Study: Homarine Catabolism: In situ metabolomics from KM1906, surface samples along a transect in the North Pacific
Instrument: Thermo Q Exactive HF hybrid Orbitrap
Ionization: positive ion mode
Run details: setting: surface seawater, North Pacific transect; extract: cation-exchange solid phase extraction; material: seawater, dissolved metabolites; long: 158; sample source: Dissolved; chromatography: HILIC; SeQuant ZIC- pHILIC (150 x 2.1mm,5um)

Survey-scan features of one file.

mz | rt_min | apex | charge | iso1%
121.040 | 4.33 | 1.6e4 | - | -
150.128 | 4.33 | 1.6e4 | - | -
261.143 | 4.33 | 1.6e4 | - | -
96.056 | 4.34 | 3.8e4 | - | -
127.075 | 4.34 | 1.7e4 | - | -
99.056 | 4.36 | 6.8e4 | - | -
112.051 | 4.36 | 4.1e4 | - | -
71.069 | 4.36 | 2.5e4 | - | -
316.285 | 4.36 | 1.6e4 | - | -
388.212 | 4.38 | 2.3e4 | - | -
123.055 | 4.38 | 2.1e4 | - | -
382.130 | 4.38 | 2.0e4 | - | -
137.057 | 4.38 | 1.9e4 | - | -
73.040 | 4.38 | 1.8e4 | - | -
81.070 | 4.38 | 1.7e4 | - | -
181.014 | 4.39 | 2.2e4 | - | -
268.154 | 4.39 | 1.8e4 | - | -
193.095 | 4.39 | 1.8e4 | - | -
136.076 | 4.39 | 1.7e4 | - | -
136.051 | 4.39 | 1.6e4 | - | -
226.211 | 4.39 | 1.6e4 | - | -
143.054 | 4.41 | 2.8e4 | - | -
112.112 | 4.41 | 1.5e4 | - | -
113.060 | 4.44 | 1.9e4 | - | -
109.065 | 4.44 | 1.7e4 | - | -
166.086 | 4.44 | 1.7e4 | - | -
186.066 | 4.45 | 2.0e4 | - | -
425.267 | 4.45 | 1.8e4 | - | -
447.347 | 4.45 | 1.7e4 | - | -
304.248 | 4.50 | 2.1e4 | - | -
165.139 | 4.50 | 1.9e4 | - | -
278.212 | 4.50 | 1.7e4 | - | -
105.070 | 4.50 | 1.7e4 | - | -
218.936 | 4.52 | 1.9e4 | - | -
121.101 | 4.52 | 1.6e4 | - | -
405.135 | 4.53 | 4.7e4 | - | -
208.170 | 4.53 | 2.4e4 | - | -
213.093 | 4.53 | 1.5e4 | - | -
225.134 | 4.55 | 2.3e4 | - | -
222.112 | 4.55 | 1.6e4 | - | -
318.028 | 4.56 | 3.1e4 | - | -
183.102 | 4.56 | 1.8e4 | - | -
88.096 | 4.56 | 1.6e4 | - | -
136.112 | 4.56 | 1.5e4 | - | -
130.065 | 4.58 | 1.9e4 | - | -
198.149 | 4.58 | 1.8e4 | - | -
128.143 | 4.58 | 1.7e4 | - | -
356.881 | 4.58 | 1.7e4 | - | -
284.295 | 4.58 | 1.5e4 | - | -
140.071 | 4.59 | 3.1e4 | - | -
214.984 | 4.59 | 1.7e4 | - | -
304.176 | 4.59 | 1.6e4 | - | -
258.279 | 4.61 | 1.8e4 | - | -
274.093 | 4.61 | 1.5e4 | - | -
278.903 | 4.62 | 3.2e4 | - | -
187.999 | 4.62 | 2.5e4 | - | -
246.134 | 4.62 | 2.3e4 | - | -
227.201 | 4.62 | 2.1e4 | - | -
240.232 | 4.62 | 1.6e4 | - | -
273.253 | 4.64 | 1.7e4 | - | -
144.102 | 4.64 | 1.7e4 | - | -
200.968 | 4.64 | 1.6e4 | - | -
216.123 | 4.66 | 1.6e4 | - | -
322.910 | 4.66 | 1.5e4 | - | -
289.248 | 4.67 | 2.3e4 | - | -
181.015 | 4.67 | 2.0e4 | - | -
227.303 | 4.67 | 2.0e4 | - | -
209.154 | 4.67 | 1.9e4 | - | -
168.946 | 4.67 | 1.7e4 | - | -
533.280 | 4.67 | 1.6e4 | - | -
134.118 | 4.67 | 1.5e4 | - | -
160.023 | 4.67 | 1.5e4 | - | -
273.089 | 4.69 | 8.7e4 | - | -
251.223 | 4.70 | 1.9e4 | - | -
273.976 | 4.72 | 3.0e4 | - | -
156.991 | 4.72 | 2.5e4 | - | -
139.075 | 4.72 | 1.8e4 | - | -
230.085 | 4.72 | 1.6e4 | - | -
337.329 | 4.72 | 1.6e4 | - | -
202.144 | 4.73 | 1.5e4 | - | -
275.175 | 4.75 | 1.7e4 | - | -
104.107 | 4.76 | 2.3e4 | - | -
194.997 | 4.76 | 1.8e4 | - | -
183.030 | 4.76 | 1.7e4 | - | -
366.373 | 4.76 | 1.6e4 | - | -
148.087 | 4.76 | 1.5e4 | - | -
150.128 | 4.76 | 1.5e4 | - | -
371.327 | 4.78 | 1.7e4 | - | -
350.326 | 4.78 | 1.5e4 | - | -
126.128 | 4.79 | 2.1e4 | - | -
131.162 | 4.79 | 1.7e4 | - | -
416.373 | 4.79 | 1.7e4 | - | -
145.986 | 4.79 | 1.6e4 | - | -
469.938 | 4.79 | 1.5e4 | - | -
460.270 | 4.79 | 1.5e4 | - | -
104.037 | 4.81 | 1.6e4 | - | -
297.042 | 4.81 | 1.5e4 | - | -
154.086 | 4.83 | 2.0e4 | - | -
136.062 | 4.84 | 6.6e4 | - | -
97.042 | 4.84 | 3.5e4 | - | -
146.081 | 4.84 | 2.5e4 | - | -
127.063 | 4.84 | 1.6e4 | - | -
148.993 | 4.86 | 3.6e4 | - | -
385.975 | 4.86 | 2.1e4 | - | -
227.212 | 4.86 | 2.0e4 | - | -
128.143 | 4.86 | 1.9e4 | - | -
394.352 | 4.86 | 1.8e4 | - | -
334.310 | 4.86 | 1.5e4 | - | -
60.058 | 4.87 | 2.1e4 | - | -
144.077 | 4.87 | 1.9e4 | - | -
306.181 | 4.89 | 1.8e4 | - | -
186.113 | 4.89 | 1.6e4 | - | -
427.108 | 4.90 | 2.4e4 | - | -
230.065 | 4.90 | 1.5e4 | - | -
226.107 | 4.90 | 1.5e4 | - | -
300.998 | 4.92 | 3.0e4 | - | -
286.117 | 4.93 | 5.3e4 | - | -
343.154 | 4.93 | 2.1e4 | - | -
255.075 | 4.93 | 2.1e4 | - | -
202.144 | 4.93 | 1.6e4 | - | -
217.159 | 4.93 | 1.5e4 | - | -
257.153 | 4.95 | 5.6e4 | - | -
277.922 | 4.95 | 3.7e4 | - | -
216.020 | 4.95 | 3.3e4 | - | -
193.134 | 4.95 | 2.4e4 | - | -
533.280 | 4.95 | 1.6e4 | - | -
141.113 | 4.96 | 6.4e4 | - | -
521.359 | 4.96 | 3.6e4 | 1 | 32
131.043 | 4.96 | 3.5e4 | - | -
151.009 | 4.96 | 3.3e4 | - | -
100.040 | 4.96 | 2.1e4 | - | -
340.348 | 4.96 | 2.1e4 | - | -
195.088 | 4.98 | 3.1e4 | - | -
113.060 | 4.98 | 1.7e4 | - | -
226.211 | 4.98 | 1.6e4 | - | -
120.081 | 5.00 | 2.6e4 | - | -
358.234 | 5.00 | 2.2e4 | - | -
681.484 | 5.00 | 2.1e4 | - | -
106.065 | 5.00 | 2.1e4 | - | -
485.866 | 5.00 | 2.0e4 | - | -
111.081 | 5.00 | 1.9e4 | - | -
198.149 | 5.00 | 1.8e4 | - | -
447.347 | 5.00 | 1.7e4 | - | -
96.056 | 5.01 | 4.7e4 | - | -
107.061 | 5.01 | 4.2e4 | - | -
120.056 | 5.01 | 3.8e4 | - | -
199.054 | 5.01 | 2.2e4 | - | -
142.004 | 5.01 | 1.9e4 | - | -
187.050 | 5.01 | 1.9e4 | - | -
134.096 | 5.01 | 1.7e4 | - | -
98.060 | 5.01 | 1.7e4 | - | -
194.997 | 5.01 | 1.7e4 | - | -
415.211 | 5.01 | 1.6e4 | - | -
137.071 | 5.01 | 1.5e4 | - | -
285.200 | 5.03 | 5.6e4 | - | -
154.119 | 5.03 | 3.6e4 | - | -
97.051 | 5.03 | 2.5e4 | - | -
456.883 | 5.03 | 2.4e4 | - | -
126.128 | 5.03 | 1.7e4 | - | -
117.066 | 5.04 | 2.7e4 | - | -
148.039 | 5.04 | 1.6e4 | - | -
135.096 | 5.06 | 7.7e4 | - | -
319.055 | 5.06 | 4.4e4 | - | -
399.109 | 5.06 | 4.1e4 | - | -
196.957 | 5.06 | 2.9e4 | - | -
194.959 | 5.06 | 2.6e4 | - | -
362.899 | 5.06 | 2.1e4 | - | -
288.113 | 5.06 | 1.9e4 | - | -
183.102 | 5.06 | 1.7e4 | - | -
334.310 | 5.06 | 1.7e4 | - | -
337.329 | 5.06 | 1.7e4 | - | -
384.358 | 5.07 | 3.3e4 | - | -
84.056 | 5.07 | 3.0e4 | - | -
105.070 | 5.07 | 1.6e4 | - | -
134.090 | 5.09 | 3.5e4 | - | -
552.871 | 5.09 | 2.6e4 | - | -
84.045 | 5.09 | 1.9e4 | - | -
284.295 | 5.09 | 1.6e4 | - | -
192.944 | 5.10 | 5.7e4 | - | -
312.229 | 5.10 | 3.4e4 | - | -
123.941 | 5.10 | 2.2e4 | - | -
264.160 | 5.10 | 1.7e4 | - | -
168.123 | 5.10 | 1.6e4 | - | -
140.143 | 5.12 | 2.5e4 | - | -
460.269 | 5.12 | 1.8e4 | - | -
240.232 | 5.12 | 1.7e4 | - | -
210.028 | 5.12 | 1.6e4 | - | -
185.117 | 5.13 | 1.8e4 | - | -
134.090 | 5.15 | 6.7e4 | - | -
404.032 | 5.15 | 2.5e4 | - | -
171.102 | 5.15 | 1.8e4 | - | -
141.113 | 5.17 | 8.8e4 | - | -
137.107 | 5.17 | 2.0e4 | - | -
304.176 | 5.17 | 1.8e4 | - | -
67.030 | 5.17 | 1.5e4 | - | -
145.097 | 5.17 | 1.5e4 | - | -
198.113 | 5.18 | 1.7e4 | - | -
485.865 | 5.18 | 1.6e4 | - | -
278.211 | 5.18 | 1.6e4 | - | -
114.066 | 5.20 | 4.5e4 | - | -
